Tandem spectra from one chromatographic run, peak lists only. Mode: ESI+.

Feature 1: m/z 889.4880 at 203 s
889.488	120
790.417	25
661.335	25
628.351	134
627.349	334
531.301	21
530.299	49
507.256	20
479.264	32
399.195	42
385.224	38
384.223	217
383.219	999
365.208	33
361.185	22
360.180	63
337.211	27
286.160	111
263.122	101
252.116	26
246.116	26
245.110	90
235.126	51
230.139	24
229.134	282
217.112	117
155.054	36
70.021	20

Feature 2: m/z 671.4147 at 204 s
475.276	54
474.273	309
473.271	999
377.215	60
376.213	210
361.186	29
360.180	77
342.168	52
279.154	105
246.113	29
245.109	170
218.114	33
217.113	143
199.117	46
195.089	56
171.121	46
126.022	65
120.047	54
98.022	34
86.056	22
70.021	52

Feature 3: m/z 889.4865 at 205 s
889.487	111
790.413	52
661.336	21
629.351	45
628.353	123
627.350	257
530.293	55
507.262	23
479.255	25
399.193	78
385.233	23
384.222	252
383.220	999
365.209	23
360.182	73
337.208	40
302.140	20
286.163	96
264.123	32
263.120	98
245.111	91
235.125	44
230.136	45
229.134	347
217.109	101
211.129	22
155.052	54
136.044	44

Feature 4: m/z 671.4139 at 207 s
475.276	99
474.273	350
473.271	999
377.216	43
376.211	290
360.183	111
349.190	33
342.175	74
341.167	47
289.166	34
280.158	39
279.155	81
245.108	175
231.077	34
217.111	78
199.118	64
195.090	47
150.979	41
136.043	35
129.068	50
126.021	88
120.047	148
70.021	115

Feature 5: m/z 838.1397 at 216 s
829.429	56
828.446	80
827.426	278
736.461	50
683.386	77
653.362	275
645.013	70
644.016	77
639.362	72
638.349	121
636.337	127
635.349	167
584.323	133
583.321	614
540.275	59
538.291	50
537.296	50
472.282	98
455.254	167
453.237	198
425.240	108
369.210	47
359.129	51
356.186	49
343.170	46
342.166	82
340.151	148
314.166	69
247.104	71
246.096	236
245.094	999
227.081	68
226.100	77
197.104	61
173.099	58
70.021	194

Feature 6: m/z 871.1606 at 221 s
834.470	82
809.421	65
654.372	150
653.362	251
638.350	155
636.355	63
635.346	120
625.369	79
620.344	84
610.357	68
584.326	168
583.322	441
555.321	70
537.302	138
486.270	62
472.288	83
455.259	149
454.240	71
453.240	244
427.259	73
426.233	78
425.244	76
345.178	204
344.169	999
342.170	108
341.155	62
340.151	105
296.183	77
247.112	74
245.095	94
230.094	72
229.098	136
227.083	424
226.096	130
211.117	73
199.085	210

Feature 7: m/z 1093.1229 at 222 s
1032.621	57
933.553	72
928.513	53
927.507	253
926.503	470
886.351	45
865.496	58
764.437	50
682.383	45
639.357	53
638.354	52
584.320	77
583.325	131
472.232	143
345.176	190
344.169	999
326.157	44
231.074	56
230.094	48
227.082	205
199.087	66

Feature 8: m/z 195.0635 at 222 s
195.064	222
154.044	48
150.939	26
139.037	51
138.034	999
132.926	34
124.078	27
123.009	168
110.035	283
109.003	46
98.023	43
83.019	72
69.000	27

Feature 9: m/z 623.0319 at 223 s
623.032	899
558.014	344
541.005	93
540.003	999
478.981	35
477.984	383
475.989	240
457.976	62
455.981	185
415.966	131
413.969	160
395.957	37
393.961	233
373.956	48
353.946	51
351.950	96
349.950	36
333.937	40
331.941	135
329.946	52
311.935	40
290.911	48
289.927	77
287.933	50
269.919	45
125.958	38

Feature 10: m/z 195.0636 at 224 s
195.063	243
169.106	20
154.046	62
150.940	50
139.038	73
138.035	999
132.926	45
124.078	23
123.009	192
111.019	24
110.035	276
109.003	49
98.022	65
83.019	77
72.893	20
70.022	23
69.000	21

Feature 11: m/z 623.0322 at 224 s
623.032	889
559.015	39
558.014	351
541.005	97
540.003	999
478.981	37
477.984	386
475.989	228
457.978	75
455.980	211
415.965	159
413.969	141
395.958	40
393.962	231
373.954	40
353.943	47
351.948	74
333.936	38
331.942	129
329.944	47
291.923	36
290.911	47
289.928	80
287.932	65
269.920	47
125.958	44

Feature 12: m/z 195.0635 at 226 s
195.064	233
154.044	45
150.939	31
139.038	58
138.035	999
132.927	37
124.078	30
123.009	164
111.039	20
110.035	234
109.003	58
98.021	52
83.019	110
70.021	22

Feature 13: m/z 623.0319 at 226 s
623.031	999
558.015	339
541.006	95
540.003	998
478.982	40
477.983	371
475.988	230
457.977	64
455.981	221
415.965	152
413.969	148
395.957	36
393.962	240
391.966	37
373.955	46
353.945	60
351.949	99
333.935	47
331.941	116
329.945	48
311.932	42
291.923	47
290.912	43
289.928	76
287.932	54
269.919	45
247.912	38
125.958	41

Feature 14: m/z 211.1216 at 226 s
211.122	475
209.109	53
194.090	61
183.123	202
183.067	90
167.089	72
166.096	63
155.127	66
155.047	69
154.044	999
153.035	95
139.099	75
138.097	799
137.037	89
127.054	127
126.044	59
125.037	67
114.056	230
110.023	79
98.022	404
86.055	238
72.038	59
70.021	621

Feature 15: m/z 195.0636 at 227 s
195.063	231
154.044	45
150.940	23
139.038	72
138.035	999
132.925	33
123.009	191
111.019	28
110.035	286
109.004	56
98.022	32
83.020	87
70.022	21
69.000	31

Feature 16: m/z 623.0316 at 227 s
623.031	976
558.015	344
541.008	91
540.003	999
477.984	405
475.989	232
457.975	85
455.981	218
415.964	131
413.969	157
395.958	49
393.961	254
373.956	40
353.945	50
351.949	102
349.954	40
331.941	130
329.945	46
309.938	38
291.923	44
290.912	51
289.928	79
287.934	38
269.919	56
125.959	39

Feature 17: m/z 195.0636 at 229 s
195.064	241
154.045	61
150.938	27
139.038	47
138.035	999
132.925	43
123.009	196
110.035	291
109.003	51
98.021	36
83.020	88
70.021	31
69.001	38

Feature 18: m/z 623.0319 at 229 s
623.032	907
558.015	357
541.007	108
540.003	999
478.983	41
477.985	392
475.990	244
457.978	59
455.982	200
415.965	133
413.969	135
411.974	36
395.959	38
393.962	253
373.954	46
353.946	44
351.948	109
333.937	42
331.942	132
329.945	48
309.939	38
291.923	50
290.911	43
289.928	67
287.933	49
269.920	60
125.958	40

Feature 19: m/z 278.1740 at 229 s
278.174	314
234.114	80
233.112	766
231.097	79
219.092	111
218.087	626
217.079	128
216.070	50
206.081	92
205.077	652
205.051	44
204.069	368
203.062	288
193.075	167
192.067	178
191.061	999
190.054	68
180.062	47
179.059	424
178.052	353
165.042	40
156.058	64
155.056	477
153.041	48
141.039	101
129.037	255
118.039	51
117.035	698
116.953	54
115.019	144
110.035	40
106.036	40
105.033	748
98.938	100
91.015	520
84.041	46

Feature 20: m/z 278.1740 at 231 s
278.173	241
234.116	85
233.112	503
231.097	67
219.092	148
218.087	551
217.078	174
216.065	33
207.091	48
206.082	46
205.077	608
204.069	408
203.063	398
202.053	81
193.077	160
192.067	361
191.061	999
190.053	79
180.063	59
179.059	418
178.052	290
155.056	342
141.037	111
129.037	259
128.028	47
118.037	84
117.035	553
115.019	179
110.036	35
105.033	509
103.017	82
98.938	195
92.018	50
91.014	471
84.039	53
70.021	35

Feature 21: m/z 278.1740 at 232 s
278.172	203
234.115	144
233.112	564
231.097	46
219.090	111
218.087	670
217.083	68
216.072	51
207.096	51
206.080	54
205.078	659
204.068	263
203.064	224
193.076	169
192.067	163
191.061	999
190.054	60
179.057	369
178.052	380
158.978	40
155.057	449
152.978	45
141.038	65
134.965	43
129.036	199
120.046	47
118.038	70
117.035	567
115.021	146
106.037	43
105.033	630
103.017	61
98.938	191
92.018	43
91.015	571
84.040	60

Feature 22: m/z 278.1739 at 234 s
278.174	305
234.111	71
233.112	838
219.089	56
218.088	529
217.080	78
215.055	61
206.079	54
205.077	392
205.054	58
204.068	257
203.065	277
195.092	61
193.075	156
192.066	106
191.061	999
190.052	68
179.060	309
178.053	233
167.060	60
155.056	377
136.043	56
134.966	65
129.036	161
120.048	58
117.035	451
116.951	77
115.019	130
110.035	61
105.033	440
103.017	87
98.936	143
92.018	60
91.014	376
84.041	68
70.021	54

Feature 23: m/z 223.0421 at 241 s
209.986	177
208.989	999
207.009	436
196.949	97
191.974	102
190.977	495
180.952	121
178.941	99
169.008	110
130.968	85
105.032	89
98.939	109

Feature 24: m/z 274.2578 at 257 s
274.257	999
256.245	186
230.233	50
205.076	44
191.060	140
117.034	78
115.018	50
107.012	51
106.049	76
98.937	117
91.016	62
88.035	137
70.022	87

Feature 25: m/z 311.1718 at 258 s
237.091	112
226.990	32
210.099	110
209.095	999
192.087	34
191.082	166
181.096	62
181.023	33
168.039	33
155.052	55
153.026	270
134.965	36
125.027	40
116.949	90
112.012	36
111.009	131
98.938	67

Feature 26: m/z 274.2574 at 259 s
274.256	999
256.247	288
233.113	83
230.228	55
191.063	107
179.061	88
106.051	59
105.033	67
98.937	107
91.014	80
88.036	64

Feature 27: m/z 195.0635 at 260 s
195.063	213
154.044	44
150.939	31
139.037	49
138.035	999
132.925	30
123.009	180
111.038	21
110.035	315
109.003	35
98.022	39
83.019	95
69.001	31

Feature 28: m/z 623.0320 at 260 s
623.032	867
559.016	44
558.015	319
541.005	85
540.004	999
477.984	375
475.989	239
457.977	62
455.981	193
415.964	140
413.969	151
395.957	59
393.962	228
373.954	61
353.944	46
352.933	39
351.949	103
333.938	46
331.942	134
329.945	49
311.934	37
290.912	51
289.928	95
287.932	40
274.914	35
269.920	51
125.958	40

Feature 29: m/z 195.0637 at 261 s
195.064	240
154.044	30
150.939	33
139.038	78
138.035	999
132.926	32
123.009	193
111.019	29
110.035	293
109.004	57
98.022	33
83.020	79
81.004	23
70.021	49
69.001	28

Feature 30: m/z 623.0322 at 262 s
623.031	890
558.015	331
541.007	100
540.004	999
478.978	45
477.985	391
475.987	217
457.977	77
455.982	206
415.965	125
413.968	144
395.956	42
393.962	233
391.967	41
373.956	37
353.945	54
351.949	100
349.954	39
333.938	41
331.941	140
329.946	47
291.924	40
290.913	48
289.928	70
287.932	48
269.919	52

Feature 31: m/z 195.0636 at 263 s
195.063	260
154.045	49
139.038	76
138.035	999
132.926	29
124.077	34
123.009	252
110.035	269
109.004	61
98.022	48
83.020	96
70.021	27
69.001	22

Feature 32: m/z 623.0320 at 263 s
623.031	849
559.018	39
558.015	338
541.005	95
540.003	999
478.983	48
477.984	370
475.989	245
457.978	60
455.982	184
415.966	141
413.969	162
395.957	54
393.962	263
373.955	47
353.942	50
351.949	71
333.939	38
331.941	120
329.945	51
311.935	35
309.938	36
291.924	41
290.913	52
289.927	70
287.931	43
274.916	37
269.921	42
125.959	34

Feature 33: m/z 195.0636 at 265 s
195.063	296
154.043	35
150.939	31
139.038	41
138.035	999
123.009	155
111.021	23
110.035	282
109.004	38
98.022	24
83.019	75
70.021	33
68.999	31

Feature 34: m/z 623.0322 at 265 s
623.032	952
559.018	39
558.015	329
541.006	106
540.003	999
478.985	41
477.985	408
475.990	235
457.976	55
455.981	210
415.965	164
413.969	141
395.958	44
393.962	246
391.964	34
373.954	49
353.943	48
352.936	41
351.949	87
333.937	38
331.942	129
329.947	41
291.925	44
290.912	44
289.927	70
287.931	46
269.920	56
245.919	40
125.958	53

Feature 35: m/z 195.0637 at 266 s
195.063	258
154.046	33
139.037	50
138.035	999
124.078	21
123.008	170
111.020	26
110.035	333
109.004	47
98.021	42
83.019	113
70.021	23
69.001	24

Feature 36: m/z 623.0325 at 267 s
623.032	900
558.014	316
541.006	109
540.004	999
478.982	45
477.984	357
475.988	204
457.980	50
455.982	223
415.965	147
413.968	155
395.960	44
393.961	240
353.945	48
351.948	112
333.938	42
331.941	121
291.924	48
290.912	54
289.929	72
287.931	42
269.919	51
125.959	52

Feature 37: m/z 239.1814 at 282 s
157.981	28
152.976	66
134.963	287
116.951	331
98.937	999

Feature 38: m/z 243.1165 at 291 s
157.986	39
154.044	162
152.981	61
139.972	36
134.964	231
124.055	36
120.046	106
116.951	393
102.931	51
99.942	69
98.937	999
70.024	39

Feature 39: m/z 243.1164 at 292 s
243.116	64
154.045	107
153.037	53
152.977	57
134.965	185
120.046	171
116.950	489
104.955	39
102.931	40
98.937	999
98.021	71
70.020	52

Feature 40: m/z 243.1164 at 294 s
155.056	34
154.046	98
152.976	90
134.965	172
124.054	61
120.046	216
118.954	50
116.951	460
102.932	89
100.971	34
98.937	999
98.021	48

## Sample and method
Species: Paenibacillus
Acquired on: impact HD
Study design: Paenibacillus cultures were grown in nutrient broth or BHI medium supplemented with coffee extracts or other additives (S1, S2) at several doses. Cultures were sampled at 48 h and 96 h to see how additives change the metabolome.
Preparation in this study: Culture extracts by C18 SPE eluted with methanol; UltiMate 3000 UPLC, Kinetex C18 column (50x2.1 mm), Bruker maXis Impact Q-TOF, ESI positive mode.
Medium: BHI
Material: bacterial culture extract
Time: 96 h
Project: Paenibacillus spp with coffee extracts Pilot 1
